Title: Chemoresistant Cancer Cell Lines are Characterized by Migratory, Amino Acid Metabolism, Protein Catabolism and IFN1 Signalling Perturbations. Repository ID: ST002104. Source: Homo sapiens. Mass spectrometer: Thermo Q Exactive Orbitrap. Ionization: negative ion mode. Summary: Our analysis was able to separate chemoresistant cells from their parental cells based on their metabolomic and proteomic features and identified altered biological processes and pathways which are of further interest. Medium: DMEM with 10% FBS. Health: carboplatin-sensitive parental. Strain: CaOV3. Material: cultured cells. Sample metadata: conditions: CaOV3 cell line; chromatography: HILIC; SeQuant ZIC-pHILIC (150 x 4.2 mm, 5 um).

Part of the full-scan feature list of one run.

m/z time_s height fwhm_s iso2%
629.006 873 5.8e5 14 -
176.993 874 3.6e6 43 -
102.957 874 2.7e6 23 -
334.125 874 2.1e6 16 -
178.990 874 1.7e6 18 -
261.059 874 1.5e6 17 -
130.969 874 1.2e6 33 -
180.965 874 1.1e6 22 -
222.954 874 8.9e5 24 -
379.038 874 7.5e5 16 -
115.040 874 6.0e5 11 -
326.922 874 5.9e5 16 -
372.974 874 5.8e5 21 -
260.994 874 5.7e5 13 -
176.044 874 3.1e6 14 -
212.021 874 1.7e6 10 -
258.996 874 1.3e6 19 -
439.060 874 9.3e5 18 -
181.060 874 9.0e5 25 -
200.973 874 6.2e5 20 -
128.972 875 3.8e6 25 -
118.969 875 2.9e6 42 -
220.918 875 1.0e6 29 -
461.042 875 7.0e5 16 -
532.925 875 6.5e5 21 -
288.887 876 2.1e6 27 -
96.922 876 1.8e6 8 -
162.049 876 1.7e6 18 -
354.859 876 1.4e6 27 -
330.880 876 9.4e5 32 -
414.862 876 7.7e5 27 -
198.910 876 6.3e5 15 -
248.894 877 3.8e6 31 -
350.882 877 7.1e5 18 -
224.916 877 7.0e5 26 -
457.926 877 6.3e5 11 -
219.004 878 1.4e6 16 -
104.954 878 1.2e6 19 -
362.897 878 8.7e5 20 -
212.054 878 7.5e5 15 -
